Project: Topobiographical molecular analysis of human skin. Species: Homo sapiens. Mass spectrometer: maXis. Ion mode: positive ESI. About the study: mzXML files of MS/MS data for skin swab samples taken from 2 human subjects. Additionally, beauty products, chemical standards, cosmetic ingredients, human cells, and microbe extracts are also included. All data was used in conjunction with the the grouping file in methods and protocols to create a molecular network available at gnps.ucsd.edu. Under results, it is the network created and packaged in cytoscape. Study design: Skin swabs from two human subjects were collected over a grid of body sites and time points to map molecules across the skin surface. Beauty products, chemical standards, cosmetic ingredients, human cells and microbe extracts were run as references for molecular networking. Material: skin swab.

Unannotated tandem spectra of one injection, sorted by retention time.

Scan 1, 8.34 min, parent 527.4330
175.000 <8%>
212.162 <7%>
265.964 <8%>
443.756 <8%>
518.385 <7%>
521.858 <16%>
523.808 <8%>
523.886 <7%>
524.360 <80%>
524.863 <100%>
524.920 <7%>
525.364 <43%>
525.630 <8%>
525.868 <18%>

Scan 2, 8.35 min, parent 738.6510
117.093 <9%>
145.122 <100%>
146.124 <12%>
174.157 <8%>
217.179 <31%>
231.197 <11%>
233.172 <8%>
289.238 <50%>
290.238 <11%>
319.290 <7%>
361.297 <12%>
433.346 <22%>
721.581 <15%>
722.586 <8%>

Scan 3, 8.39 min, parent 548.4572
115.112 <21%>
173.151 <28%>
175.137 <17%>
231.196 <34%>
289.238 <28%>
327.763 <20%>
330.239 <22%>
533.530 <17%>
539.913 <100%>
540.416 <60%>
541.420 <20%>
542.396 <35%>
542.896 <26%>
543.397 <17%>

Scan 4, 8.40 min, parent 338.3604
151.961 <56%>
158.961 <56%>
165.161 <56%>
184.893 <64%>
212.200 <61%>
226.215 <61%>
282.281 <36%>
321.317 <100%>

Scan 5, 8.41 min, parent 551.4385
115.112 <26%>
173.153 <67%>
231.196 <26%>
270.221 <23%>
298.743 <27%>
539.914 <91%>
540.418 <77%>
540.914 <60%>
541.417 <25%>
542.391 <47%>
542.896 <35%>
548.426 <82%>
548.927 <100%>
549.430 <90%>

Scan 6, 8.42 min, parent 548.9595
115.111 <25%>
117.090 <17%>
173.154 <48%>
231.195 <15%>
243.177 <13%>
269.718 <19%>
270.223 <13%>
327.761 <12%>
356.785 <12%>
539.912 <100%>
540.415 <93%>
540.914 <21%>
542.390 <41%>
542.893 <23%>

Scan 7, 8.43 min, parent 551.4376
115.112 <21%>
173.153 <83%>
175.132 <18%>
269.720 <20%>
298.740 <24%>
539.912 <82%>
540.414 <80%>
540.918 <50%>
542.389 <57%>
542.892 <36%>
548.428 <100%>
548.929 <94%>
549.430 <64%>
549.929 <18%>

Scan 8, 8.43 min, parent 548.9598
115.112 <13%>
117.091 <10%>
173.154 <23%>
231.194 <14%>
233.177 <8%>
269.719 <10%>
289.237 <11%>
298.737 <9%>
539.913 <100%>
540.415 <59%>
540.916 <27%>
541.415 <7%>
542.392 <28%>
542.893 <18%>

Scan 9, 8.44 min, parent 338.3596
107.968 <92%>
117.961 <84%>
198.190 <76%>
321.316 <100%>
322.316 <96%>

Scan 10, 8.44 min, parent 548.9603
115.111 <25%>
117.091 <9%>
173.153 <48%>
231.195 <19%>
233.174 <9%>
243.176 <9%>
269.720 <16%>
272.198 <9%>
298.741 <14%>
539.914 <100%>
540.414 <65%>
540.917 <31%>
542.391 <36%>
542.892 <22%>

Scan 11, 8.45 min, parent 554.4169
115.112 <7%>
173.153 <12%>
214.154 <8%>
233.178 <7%>
243.177 <9%>
542.390 <24%>
542.889 <34%>
543.393 <20%>
543.896 <7%>
550.903 <69%>
551.407 <100%>
551.908 <65%>
552.408 <21%>
552.909 <8%>

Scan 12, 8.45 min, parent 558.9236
117.094 <22%>
173.154 <34%>
337.103 <28%>
338.224 <24%>
339.227 <25%>
397.268 <23%>
405.313 <25%>
428.832 <24%>
520.030 <23%>
550.375 <100%>
550.876 <62%>
553.924 <33%>
554.898 <33%>
555.891 <23%>

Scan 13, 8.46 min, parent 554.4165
173.153 <26%>
185.133 <6%>
214.155 <13%>
231.196 <10%>
243.176 <10%>
272.198 <10%>
301.218 <7%>
542.393 <16%>
542.894 <24%>
543.393 <15%>
550.906 <64%>
551.406 <100%>
551.906 <71%>
552.409 <26%>

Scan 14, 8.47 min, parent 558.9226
117.090 <19%>
173.151 <35%>
233.177 <20%>
247.051 <24%>
251.165 <20%>
338.227 <19%>
339.245 <19%>
392.401 <19%>
550.381 <66%>
550.885 <76%>
552.858 <21%>
553.932 <100%>
554.430 <63%>
555.391 <29%>

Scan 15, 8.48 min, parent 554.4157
115.112 <14%>
173.153 <15%>
214.155 <9%>
231.195 <9%>
243.176 <12%>
272.195 <12%>
272.697 <6%>
542.392 <22%>
542.893 <26%>
543.394 <17%>
550.903 <81%>
551.406 <100%>
551.907 <82%>
552.407 <19%>

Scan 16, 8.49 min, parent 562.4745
173.150 <56%>
175.131 <23%>
231.201 <34%>
337.109 <25%>
550.372 <33%>
550.876 <33%>
551.373 <26%>
553.929 <64%>
554.436 <30%>
558.888 <90%>
559.386 <100%>
559.892 <32%>
560.401 <29%>
560.866 <27%>

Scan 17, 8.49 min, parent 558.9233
107.964 <15%>
115.111 <56%>
173.153 <46%>
224.138 <14%>
261.202 <14%>
289.239 <22%>
376.262 <15%>
547.429 <15%>
550.379 <100%>
550.879 <36%>
551.387 <31%>
553.925 <37%>
554.430 <51%>
556.392 <23%>

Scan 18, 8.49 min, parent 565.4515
101.098 <13%>
161.098 <10%>
231.191 <16%>
553.932 <17%>
554.436 <24%>
554.932 <10%>
561.378 <11%>
561.872 <13%>
562.374 <30%>
562.443 <100%>
562.871 <20%>
562.942 <94%>
563.442 <24%>
563.865 <10%>

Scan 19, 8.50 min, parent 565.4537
108.086 <9%>
115.113 <16%>
173.153 <25%>
233.175 <11%>
540.415 <12%>
553.927 <31%>
554.426 <32%>
561.870 <21%>
562.366 <35%>
562.440 <72%>
562.877 <12%>
562.942 <100%>
563.445 <58%>
563.943 <24%>

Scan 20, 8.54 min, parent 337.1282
136.118 <83%>
151.104 <92%>
162.905 <100%>
165.923 <79%>
253.095 <96%>
317.920 <79%>

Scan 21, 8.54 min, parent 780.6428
115.116 <39%>
117.089 <93%>
118.097 <39%>
157.123 <38%>
173.153 <100%>
212.176 <38%>
261.710 <41%>
291.215 <63%>
337.101 <38%>
347.842 <39%>
433.116 <39%>
609.508 <38%>
772.070 <38%>
773.570 <46%>

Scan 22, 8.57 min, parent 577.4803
173.154 <24%>
174.151 <32%>
227.941 <20%>
231.192 <34%>
233.175 <49%>
264.862 <20%>
307.751 <33%>
337.108 <22%>
385.801 <33%>
568.934 <100%>
569.438 <38%>
569.936 <39%>
571.411 <61%>
571.908 <25%>

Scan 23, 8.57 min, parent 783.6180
115.112 <12%>
117.089 <10%>
159.138 <6%>
173.154 <17%>
174.153 <5%>
231.199 <9%>
233.174 <5%>
269.724 <4%>
337.100 <6%>
429.291 <6%>
780.592 <100%>
781.098 <93%>
781.594 <55%>
782.099 <19%>

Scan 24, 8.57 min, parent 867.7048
115.074 <29%>
115.110 <30%>
173.155 <100%>
175.132 <42%>
185.131 <38%>
207.921 <31%>
231.193 <51%>
328.251 <33%>
335.222 <29%>
337.108 <37%>
338.106 <29%>
485.355 <29%>
673.887 <30%>
859.146 <36%>

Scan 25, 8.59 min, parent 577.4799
117.089 <17%>
173.154 <26%>
174.152 <13%>
231.196 <26%>
270.223 <19%>
289.239 <14%>
298.743 <25%>
299.244 <13%>
405.320 <12%>
568.936 <100%>
569.438 <63%>
569.932 <13%>
571.414 <27%>
571.917 <33%>

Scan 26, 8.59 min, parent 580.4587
117.090 <18%>
173.153 <15%>
231.196 <12%>
298.746 <15%>
330.246 <14%>
568.932 <31%>
569.439 <31%>
569.934 <49%>
570.434 <16%>
571.414 <14%>
577.447 <73%>
577.951 <100%>
578.446 <50%>
578.958 <16%>

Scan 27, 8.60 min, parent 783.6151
115.111 <12%>
117.091 <15%>
173.155 <13%>
175.131 <5%>
233.176 <8%>
369.260 <5%>
570.375 <5%>
772.577 <8%>
780.594 <85%>
780.753 <5%>
780.826 <6%>
781.095 <100%>
781.600 <66%>
782.099 <33%>

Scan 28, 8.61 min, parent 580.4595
115.111 <14%>
173.155 <26%>
175.134 <10%>
231.194 <15%>
233.177 <13%>
568.934 <41%>
569.435 <64%>
569.935 <23%>
571.414 <22%>
571.912 <13%>
577.446 <100%>
577.949 <83%>
578.451 <46%>
578.950 <12%>

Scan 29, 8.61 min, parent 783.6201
115.111 <13%>
117.092 <11%>
157.120 <4%>
173.152 <10%>
231.192 <6%>
233.174 <8%>
365.137 <5%>
429.277 <5%>
773.087 <6%>
780.597 <77%>
780.938 <4%>
781.097 <100%>
781.601 <66%>
782.098 <26%>

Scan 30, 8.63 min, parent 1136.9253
173.155 <100%>
175.142 <65%>
184.899 <51%>
204.856 <54%>
226.954 <57%>
301.916 <62%>
310.828 <62%>
354.837 <51%>
404.729 <54%>
536.705 <57%>
537.774 <62%>
638.752 <51%>
723.842 <54%>
959.687 <65%>

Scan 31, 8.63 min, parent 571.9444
115.109 <32%>
117.091 <33%>
173.154 <77%>
174.158 <22%>
214.155 <23%>
231.195 <42%>
233.174 <39%>
243.176 <21%>
269.719 <33%>
298.740 <29%>
568.935 <65%>
569.437 <100%>
569.938 <68%>
570.440 <21%>

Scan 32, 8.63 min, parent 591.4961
173.151 <27%>
231.202 <36%>
281.254 <25%>
338.738 <27%>
363.943 <24%>
437.873 <27%>
580.931 <24%>
582.952 <64%>
583.459 <41%>
587.909 <35%>
588.069 <24%>
588.413 <100%>
588.908 <76%>
589.739 <48%>

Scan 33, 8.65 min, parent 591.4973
117.092 <25%>
158.825 <19%>
173.154 <48%>
231.194 <42%>
568.943 <23%>
579.385 <22%>
582.948 <51%>
583.378 <26%>
583.449 <43%>
583.956 <29%>
588.420 <38%>
588.914 <100%>
589.414 <33%>
589.896 <20%>

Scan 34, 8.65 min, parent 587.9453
115.113 <42%>
249.157 <45%>
365.142 <50%>
579.401 <56%>
579.438 <40%>
579.903 <38%>
580.415 <41%>
580.777 <52%>
580.903 <42%>
582.949 <94%>
583.451 <38%>
584.409 <47%>
586.109 <59%>
586.435 <100%>

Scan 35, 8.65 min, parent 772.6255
115.111 <31%>
173.152 <100%>
175.135 <22%>
231.198 <39%>
289.240 <20%>
291.214 <28%>
298.737 <47%>
347.274 <22%>
356.778 <29%>
366.146 <21%>
407.303 <21%>
414.824 <26%>
582.903 <22%>
616.503 <20%>

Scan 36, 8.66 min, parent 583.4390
115.112 <5%>
173.153 <15%>
214.155 <10%>
231.196 <6%>
243.177 <9%>
272.197 <8%>
571.411 <9%>
571.915 <12%>
572.415 <8%>
579.925 <56%>
580.427 <100%>
580.928 <54%>
581.429 <21%>
581.928 <5%>

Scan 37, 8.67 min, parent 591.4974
173.152 <64%>
231.196 <40%>
233.174 <35%>
347.273 <35%>
579.392 <24%>
580.396 <25%>
582.946 <84%>
583.450 <57%>
587.912 <52%>
588.371 <45%>
588.414 <100%>
588.909 <71%>
589.402 <40%>
589.891 <31%>

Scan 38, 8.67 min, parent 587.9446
115.113 <38%>
173.152 <43%>
231.192 <46%>
233.174 <24%>
251.171 <27%>
280.183 <33%>
568.932 <30%>
579.393 <100%>
579.899 <57%>
580.427 <28%>
582.948 <45%>
584.407 <27%>
586.109 <39%>
586.437 <35%>

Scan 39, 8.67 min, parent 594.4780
115.110 <10%>
173.153 <6%>
231.198 <8%>
313.184 <5%>
582.952 <16%>
583.450 <11%>
583.951 <8%>
590.893 <6%>
591.393 <13%>
591.462 <69%>
591.895 <13%>
591.966 <100%>
592.465 <39%>
592.965 <16%>

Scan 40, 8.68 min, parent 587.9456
115.111 <29%>
173.154 <61%>
174.157 <28%>
175.130 <25%>
233.172 <30%>
568.936 <26%>
579.398 <100%>
579.902 <54%>
580.404 <60%>
581.083 <31%>
582.951 <73%>
583.452 <77%>
586.097 <46%>
586.442 <50%>

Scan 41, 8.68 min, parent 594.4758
174.156 <6%>
337.110 <6%>
569.433 <8%>
569.940 <6%>
582.947 <16%>
583.451 <9%>
583.957 <8%>
584.464 <7%>
590.893 <11%>
591.402 <6%>
591.463 <74%>
591.965 <100%>
592.465 <55%>
592.972 <11%>

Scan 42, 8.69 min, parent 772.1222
115.111 <49%>
117.091 <35%>
173.153 <100%>
175.131 <47%>
231.194 <63%>
233.177 <27%>
269.718 <36%>
272.194 <36%>
298.746 <38%>
307.249 <36%>
327.761 <49%>
357.279 <36%>
443.841 <30%>
582.919 <32%>

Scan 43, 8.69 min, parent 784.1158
115.111 <5%>
117.091 <15%>
173.153 <16%>
174.157 <5%>
175.133 <8%>
231.196 <10%>
233.174 <5%>
234.180 <5%>
289.236 <5%>
780.595 <61%>
781.095 <100%>
781.599 <69%>
782.099 <23%>
782.603 <10%>

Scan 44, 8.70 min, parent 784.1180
115.111 <15%>
117.090 <7%>
173.154 <19%>
174.157 <5%>
185.137 <4%>
231.196 <9%>
234.175 <4%>
772.082 <7%>
780.594 <84%>
781.008 <6%>
781.096 <100%>
781.598 <78%>
782.096 <33%>
782.600 <9%>

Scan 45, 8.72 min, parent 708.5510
307.110 <14%>
327.080 <49%>
328.073 <13%>
365.137 <28%>
366.136 <16%>
383.144 <37%>
384.140 <31%>
439.203 <61%>
440.213 <22%>
495.263 <16%>
607.388 <12%>
663.452 <100%>
664.455 <58%>
704.687 <13%>

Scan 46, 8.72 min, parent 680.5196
327.081 <14%>
337.108 <11%>
365.136 <26%>
383.142 <44%>
384.138 <16%>
439.204 <41%>
440.210 <13%>
495.267 <19%>
496.264 <11%>
567.207 <11%>
607.390 <12%>
663.457 <100%>
664.452 <30%>
665.465 <13%>

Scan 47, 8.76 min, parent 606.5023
115.110 <100%>
173.152 <63%>
232.203 <43%>
298.736 <37%>
337.103 <37%>
348.303 <39%>
349.278 <39%>
516.346 <41%>
521.218 <57%>
540.262 <37%>
569.378 <37%>
597.964 <98%>
598.455 <46%>
598.958 <39%>

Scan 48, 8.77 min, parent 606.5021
115.110 <33%>
117.091 <15%>
173.154 <28%>
175.131 <23%>
231.194 <36%>
233.174 <21%>
272.199 <18%>
365.136 <19%>
452.853 <17%>
541.894 <16%>
597.953 <100%>
598.458 <54%>
598.960 <32%>
600.436 <17%>

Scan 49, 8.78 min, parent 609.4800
117.091 <11%>
157.119 <14%>
173.152 <20%>
174.158 <13%>
597.956 <23%>
598.459 <15%>
598.961 <14%>
599.453 <11%>
600.432 <23%>
601.932 <14%>
606.467 <100%>
606.972 <78%>
607.469 <32%>
607.974 <12%>

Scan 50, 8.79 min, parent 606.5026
115.111 <42%>
117.089 <27%>
173.154 <52%>
231.193 <18%>
269.719 <23%>
298.738 <14%>
327.763 <12%>
356.783 <13%>
463.372 <14%>
597.956 <100%>
598.456 <49%>
598.959 <34%>
600.441 <19%>
600.932 <13%>

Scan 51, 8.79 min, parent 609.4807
115.111 <12%>
117.091 <8%>
173.154 <15%>
233.174 <11%>
269.718 <13%>
597.955 <24%>
598.458 <27%>
598.956 <10%>
600.426 <13%>
600.935 <7%>
606.468 <79%>
606.970 <100%>
607.470 <52%>
607.974 <17%>

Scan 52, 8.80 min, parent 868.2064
115.112 <85%>
117.090 <63%>
173.155 <100%>
175.131 <52%>
176.133 <33%>
215.146 <30%>
231.194 <74%>
233.175 <44%>
289.236 <51%>
291.219 <44%>
369.266 <39%>
407.298 <41%>
429.278 <33%>
786.058 <46%>

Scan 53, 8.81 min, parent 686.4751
119.093 <61%>
184.888 <61%>
200.866 <58%>
214.136 <61%>
214.980 <61%>
224.171 <70%>
226.945 <100%>
283.168 <73%>
351.851 <67%>
352.283 <67%>
357.335 <64%>
377.323 <61%>
665.447 <97%>
666.457 <70%>

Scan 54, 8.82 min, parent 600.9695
115.111 <53%>
117.089 <23%>
173.153 <100%>
175.132 <18%>
185.135 <17%>
231.196 <66%>
269.716 <25%>
272.194 <42%>
301.219 <26%>
327.763 <19%>
597.957 <66%>
598.457 <91%>
598.960 <56%>
599.460 <32%>

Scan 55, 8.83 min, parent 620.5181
115.114 <73%>
117.093 <48%>
173.152 <49%>
175.133 <35%>
231.199 <44%>
597.946 <45%>
608.924 <49%>
609.423 <54%>
611.969 <76%>
612.479 <40%>
617.433 <100%>
617.924 <52%>
618.391 <41%>
618.438 <71%>

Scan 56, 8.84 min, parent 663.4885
151.150 <13%>
175.132 <15%>
217.143 <13%>
251.047 <18%>
280.258 <18%>
298.749 <18%>
327.077 <26%>
383.139 <100%>
384.148 <21%>
439.202 <45%>
495.264 <17%>
496.264 <17%>
551.326 <19%>
607.388 <30%>

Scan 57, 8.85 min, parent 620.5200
115.112 <60%>
117.088 <21%>
173.155 <59%>
231.193 <30%>
597.961 <26%>
598.457 <22%>
608.927 <28%>
609.421 <27%>
611.978 <62%>
612.465 <40%>
616.933 <70%>
617.434 <100%>
617.935 <37%>
618.431 <64%>

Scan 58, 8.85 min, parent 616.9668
115.111 <84%>
231.189 <65%>
233.179 <40%>
283.730 <42%>
309.095 <46%>
365.150 <42%>
608.414 <85%>
608.923 <100%>
611.969 <59%>
612.474 <98%>
612.929 <41%>
612.992 <40%>
613.428 <97%>
613.940 <41%>

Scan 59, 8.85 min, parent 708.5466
251.045 <10%>
327.078 <32%>
328.081 <14%>
365.136 <27%>
383.141 <46%>
384.142 <19%>
439.202 <100%>
440.209 <15%>
495.267 <38%>
496.269 <12%>
611.414 <10%>
663.451 <61%>
664.457 <33%>
665.457 <8%>

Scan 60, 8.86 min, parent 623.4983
173.152 <14%>
174.158 <10%>
231.197 <11%>
611.970 <26%>
612.472 <11%>
617.464 <9%>
619.906 <19%>
620.419 <11%>
620.485 <94%>
620.910 <14%>
620.987 <100%>
621.425 <10%>
621.485 <66%>
621.982 <14%>

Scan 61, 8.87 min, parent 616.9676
115.111 <47%>
173.153 <67%>
280.183 <54%>
597.953 <32%>
608.419 <100%>
608.916 <85%>
609.922 <26%>
611.966 <73%>
612.471 <26%>
612.972 <26%>
613.427 <44%>
613.932 <42%>
613.972 <32%>
614.436 <44%>

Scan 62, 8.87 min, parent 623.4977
117.093 <5%>
173.152 <13%>
289.236 <5%>
597.958 <6%>
598.458 <6%>
611.973 <9%>
612.467 <10%>
619.908 <9%>
620.409 <10%>
620.485 <100%>
620.913 <6%>
620.985 <66%>
621.488 <52%>
621.989 <25%>

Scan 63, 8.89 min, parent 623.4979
117.091 <6%>
173.154 <8%>
214.155 <6%>
597.956 <7%>
598.462 <6%>
611.969 <14%>
612.475 <7%>
619.909 <6%>
620.412 <7%>
620.486 <100%>
620.918 <6%>
620.988 <93%>
621.487 <46%>
621.990 <14%>

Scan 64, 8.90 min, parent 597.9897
115.112 <42%>
117.091 <21%>
173.154 <100%>
175.133 <16%>
231.195 <59%>
233.174 <26%>
243.176 <15%>
269.719 <49%>
270.221 <16%>
272.197 <14%>
289.237 <16%>
298.741 <33%>
327.761 <22%>
356.781 <12%>

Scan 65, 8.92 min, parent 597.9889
115.112 <39%>
117.090 <21%>
173.153 <100%>
175.133 <25%>
231.195 <46%>
233.174 <42%>
243.175 <18%>
269.719 <45%>
270.219 <22%>
272.196 <25%>
289.238 <28%>
298.740 <48%>
299.239 <22%>
327.761 <24%>

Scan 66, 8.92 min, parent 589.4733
115.112 <44%>
117.091 <58%>
173.153 <100%>
174.155 <20%>
175.133 <27%>
231.195 <48%>
233.174 <59%>
234.175 <28%>
289.236 <17%>
291.217 <37%>
349.254 <17%>
407.300 <26%>
465.343 <17%>
587.751 <42%>

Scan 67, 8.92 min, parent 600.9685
115.111 <31%>
117.091 <29%>
173.153 <100%>
214.155 <23%>
231.195 <49%>
233.173 <32%>
243.175 <22%>
269.717 <30%>
272.198 <27%>
298.741 <24%>
327.763 <23%>
597.954 <64%>
598.455 <84%>
598.956 <46%>

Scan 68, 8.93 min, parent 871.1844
115.112 <15%>
117.089 <18%>
159.140 <8%>
173.154 <26%>
175.132 <11%>
231.194 <16%>
233.174 <11%>
347.286 <8%>
611.933 <9%>
867.655 <78%>
868.157 <100%>
868.657 <54%>
869.161 <34%>
869.663 <11%>

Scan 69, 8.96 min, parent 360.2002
105.032 <16%>
107.967 <10%>
163.076 <100%>
164.079 <11%>
205.064 <5%>
358.268 <6%>

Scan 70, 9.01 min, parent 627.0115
115.112 <41%>
117.091 <39%>
173.152 <100%>
175.133 <32%>
231.195 <66%>
233.177 <43%>
269.719 <54%>
270.219 <33%>
272.195 <25%>
298.743 <25%>
405.315 <24%>
624.794 <33%>
625.130 <80%>
625.463 <28%>

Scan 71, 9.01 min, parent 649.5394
175.953 <46%>
337.107 <100%>
365.141 <76%>
428.239 <54%>
466.841 <48%>
481.857 <46%>
638.646 <58%>
642.002 <78%>
646.126 <50%>
646.454 <48%>
646.821 <48%>
646.962 <58%>
647.451 <82%>
647.543 <54%>

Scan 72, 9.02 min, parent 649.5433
117.091 <28%>
327.757 <18%>
337.105 <38%>
338.108 <28%>
590.182 <17%>
626.985 <28%>
640.994 <17%>
641.493 <30%>
645.957 <30%>
646.290 <17%>
646.453 <100%>
646.956 <29%>
647.412 <36%>
647.454 <31%>

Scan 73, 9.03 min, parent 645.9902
115.109 <49%>
117.089 <44%>
173.149 <64%>
231.201 <100%>
310.211 <51%>
637.500 <47%>
640.455 <45%>
641.955 <49%>
642.014 <55%>
642.451 <91%>
642.844 <44%>
642.990 <91%>
643.469 <67%>
644.481 <85%>

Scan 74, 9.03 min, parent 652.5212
117.089 <10%>
173.150 <7%>
195.142 <7%>
337.102 <23%>
338.104 <9%>
627.480 <12%>
640.990 <9%>
641.487 <13%>
648.924 <25%>
649.438 <15%>
649.504 <70%>
650.005 <100%>
650.505 <49%>
651.006 <24%>

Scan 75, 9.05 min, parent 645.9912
115.110 <48%>
117.089 <36%>
173.149 <37%>
233.176 <39%>
253.175 <34%>
307.105 <32%>
338.220 <42%>
637.436 <32%>
637.946 <59%>
638.951 <33%>
640.994 <65%>
641.491 <38%>
641.942 <49%>
642.448 <100%>

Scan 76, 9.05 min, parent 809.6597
115.115 <74%>
117.089 <68%>
173.153 <53%>
174.152 <43%>
175.136 <64%>
223.086 <45%>
231.197 <91%>
283.259 <72%>
369.783 <87%>
640.438 <100%>
640.942 <66%>
807.572 <55%>
807.902 <43%>
808.145 <51%>

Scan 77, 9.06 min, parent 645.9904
117.093 <38%>
173.153 <88%>
231.189 <23%>
626.975 <24%>
637.440 <34%>
637.941 <71%>
638.448 <27%>
640.991 <100%>
641.492 <48%>
641.945 <36%>
642.452 <96%>
643.003 <26%>
643.155 <31%>
644.149 <28%>

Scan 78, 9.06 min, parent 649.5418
115.112 <28%>
117.089 <18%>
173.153 <33%>
280.178 <15%>
337.105 <36%>
626.975 <18%>
637.441 <20%>
640.993 <22%>
641.488 <32%>
645.952 <51%>
646.452 <92%>
646.955 <100%>
647.461 <25%>
647.950 <17%>

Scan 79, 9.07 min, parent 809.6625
99.082 <47%>
102.104 <51%>
115.112 <100%>
173.155 <90%>
243.947 <47%>
337.102 <67%>
407.332 <49%>
640.448 <63%>
640.937 <90%>
641.450 <92%>
641.940 <47%>
674.449 <53%>
763.758 <61%>
807.544 <47%>

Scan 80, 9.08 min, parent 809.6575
117.091 <68%>
137.108 <24%>
173.153 <100%>
231.195 <43%>
232.199 <23%>
233.173 <31%>
283.260 <32%>
429.281 <29%>
503.354 <32%>
640.438 <41%>
640.949 <34%>
641.444 <30%>
801.608 <24%>
806.588 <27%>

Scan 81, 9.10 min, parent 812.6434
101.095 <7%>
116.117 <9%>
117.091 <7%>
173.154 <23%>
175.133 <8%>
231.192 <9%>
233.170 <7%>
313.188 <7%>
640.446 <10%>
803.570 <7%>
809.617 <77%>
810.115 <100%>
810.619 <52%>
811.117 <34%>

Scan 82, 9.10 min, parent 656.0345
107.964 <8%>
173.130 <7%>
173.153 <7%>
204.847 <8%>
292.202 <8%>
309.854 <7%>
365.137 <12%>
414.835 <9%>
592.557 <7%>
627.976 <11%>
651.986 <18%>
652.481 <100%>
652.985 <27%>
653.489 <24%>

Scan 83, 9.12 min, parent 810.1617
115.075 <29%>
115.112 <76%>
117.090 <63%>
173.152 <100%>
175.132 <32%>
231.195 <40%>
233.172 <64%>
283.264 <31%>
289.235 <33%>
405.321 <36%>
640.439 <59%>
640.944 <50%>
641.438 <34%>
801.101 <31%>

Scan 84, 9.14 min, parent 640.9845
115.111 <3%>
173.154 <7%>
243.176 <3%>
629.454 <5%>
629.956 <5%>
637.969 <100%>
638.469 <82%>
638.971 <48%>
639.472 <13%>

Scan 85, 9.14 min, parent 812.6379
115.110 <9%>
117.090 <12%>
173.153 <20%>
175.134 <6%>
231.197 <4%>
233.175 <4%>
289.237 <5%>
313.194 <4%>
487.323 <4%>
640.442 <5%>
809.616 <100%>
810.116 <91%>
810.620 <58%>
811.119 <28%>

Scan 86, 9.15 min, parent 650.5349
115.111 <34%>
173.152 <31%>
231.197 <30%>
289.237 <18%>
292.229 <18%>
337.108 <78%>
628.014 <19%>
641.000 <44%>
641.495 <29%>
641.988 <18%>
647.455 <23%>
647.969 <31%>
648.429 <100%>
648.934 <64%>

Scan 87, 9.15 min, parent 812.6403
115.112 <9%>
173.153 <6%>
231.196 <5%>
233.174 <5%>
809.614 <85%>
810.116 <100%>
810.620 <48%>
811.121 <20%>

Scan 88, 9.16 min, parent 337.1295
184.885 <100%>
261.913 <47%>
271.871 <44%>

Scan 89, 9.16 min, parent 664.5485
108.084 <49%>
117.092 <76%>
173.154 <53%>
174.157 <42%>
231.199 <44%>
462.687 <47%>
656.005 <64%>
656.495 <100%>
657.004 <42%>
657.825 <45%>
661.442 <64%>
662.187 <44%>
662.499 <71%>
662.949 <44%>

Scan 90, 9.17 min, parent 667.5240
115.074 <15%>
117.091 <9%>
173.154 <9%>
199.166 <13%>
231.195 <18%>
233.174 <9%>
249.157 <9%>
385.801 <9%>
657.004 <9%>
658.475 <15%>
664.512 <100%>
665.013 <81%>
665.510 <43%>
666.019 <23%>

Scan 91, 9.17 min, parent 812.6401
115.111 <9%>
117.090 <5%>
173.154 <11%>
174.156 <4%>
175.133 <5%>
231.195 <5%>
233.177 <6%>
487.316 <3%>
801.609 <3%>
804.077 <3%>
809.614 <77%>
810.118 <100%>
810.616 <40%>
811.120 <23%>
